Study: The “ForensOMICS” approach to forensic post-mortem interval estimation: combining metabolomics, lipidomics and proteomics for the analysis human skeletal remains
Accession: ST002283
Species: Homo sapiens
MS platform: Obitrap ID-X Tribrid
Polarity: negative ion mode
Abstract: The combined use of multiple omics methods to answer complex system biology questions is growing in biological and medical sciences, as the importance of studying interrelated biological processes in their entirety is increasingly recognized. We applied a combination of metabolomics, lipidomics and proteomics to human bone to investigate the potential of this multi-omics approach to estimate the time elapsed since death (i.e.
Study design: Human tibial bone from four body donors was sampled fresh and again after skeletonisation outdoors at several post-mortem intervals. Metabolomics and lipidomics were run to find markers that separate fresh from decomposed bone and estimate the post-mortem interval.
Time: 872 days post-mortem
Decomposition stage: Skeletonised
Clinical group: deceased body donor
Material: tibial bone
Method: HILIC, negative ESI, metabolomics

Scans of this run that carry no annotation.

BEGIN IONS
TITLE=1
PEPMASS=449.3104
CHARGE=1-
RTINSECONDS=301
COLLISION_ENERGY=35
70.7507 22
147.2866 21
147.2961 41
147.3044 57
147.3146 95
147.3242 36
148.4104 21
173.4010 69
173.4106 100
184.6877 21
211.6811 22
223.1311 22
322.8306 24
403.9925 22
END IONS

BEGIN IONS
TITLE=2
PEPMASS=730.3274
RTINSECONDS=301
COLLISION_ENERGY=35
100.9337 90
115.9208 26
143.8169 15
158.9758 64
375.2359 19
462.2879 99
552.3380 78
594.3859 72
684.4359 100
END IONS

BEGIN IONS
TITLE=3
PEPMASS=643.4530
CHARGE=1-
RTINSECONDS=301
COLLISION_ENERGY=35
171.1020 15
215.0066 14
218.0621 12
240.7356 13
281.2473 85
293.2103 35
311.2211 41
333.3323 13
351.1049 14
358.8524 14
465.2742 20
575.4667 34
597.3691 20
643.4538 100
END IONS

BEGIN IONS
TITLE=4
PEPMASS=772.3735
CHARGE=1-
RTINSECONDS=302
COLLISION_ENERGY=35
100.9329 72
115.9199 25
135.8584 18
157.8486 22
158.9743 82
360.7585 27
462.2855 68
513.9543 25
586.9355 29
594.3811 100
726.4771 57
END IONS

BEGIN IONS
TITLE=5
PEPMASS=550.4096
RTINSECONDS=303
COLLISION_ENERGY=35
97.0277 39
151.0988 43
166.0928 43
255.2321 79
256.2350 95
265.3337 40
281.2466 100
346.9969 48
360.3938 45
365.6600 40
END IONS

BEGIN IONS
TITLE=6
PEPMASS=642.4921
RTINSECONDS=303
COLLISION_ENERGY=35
226.2184 31
464.2732 100
506.3202 62
596.3704 74
642.4840 70
END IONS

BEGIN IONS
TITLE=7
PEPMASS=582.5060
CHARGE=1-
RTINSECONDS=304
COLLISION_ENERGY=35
121.9115 12
174.9552 21
242.9424 13
281.2473 32
282.2509 72
283.2541 48
284.2560 19
297.2420 25
298.2454 47
299.2480 42
300.2514 15
317.2578 27
523.6466 13
582.5074 100
END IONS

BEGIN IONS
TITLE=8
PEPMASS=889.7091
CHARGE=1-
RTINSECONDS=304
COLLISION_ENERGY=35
159.1856 10
168.8263 11
193.8603 11
275.9517 13
281.2464 35
281.8625 13
295.2262 17
297.2429 15
311.2208 42
377.2694 11
607.4542 22
677.7703 13
829.6418 15
889.7088 100
END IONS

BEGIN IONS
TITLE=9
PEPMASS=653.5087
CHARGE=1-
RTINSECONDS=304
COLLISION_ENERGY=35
101.9377 32
106.1061 40
149.9496 33
342.2103 39
381.2747 92
653.5104 100
END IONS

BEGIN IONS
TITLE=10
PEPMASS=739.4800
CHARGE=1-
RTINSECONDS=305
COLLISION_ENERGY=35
100.9329 79
115.9199 47
119.9720 11
129.0880 11
158.9746 100
174.8844 12
293.1741 14
299.2732 16
419.6794 15
437.5359 14
606.9075 15
615.4412 15
630.5909 17
END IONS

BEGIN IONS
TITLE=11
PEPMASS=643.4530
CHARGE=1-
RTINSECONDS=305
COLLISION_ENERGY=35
140.9653 5
145.0182 6
171.1019 16
281.2472 91
293.2109 21
304.1805 6
311.2211 22
319.0514 6
347.9354 6
375.3073 6
575.4665 24
597.3703 11
643.4533 100
END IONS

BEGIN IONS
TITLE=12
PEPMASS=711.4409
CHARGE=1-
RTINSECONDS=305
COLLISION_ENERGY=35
95.0143 22
97.0281 19
112.9857 81
137.0040 24
281.2489 53
471.1384 21
542.3190 25
613.9646 25
643.4567 100
END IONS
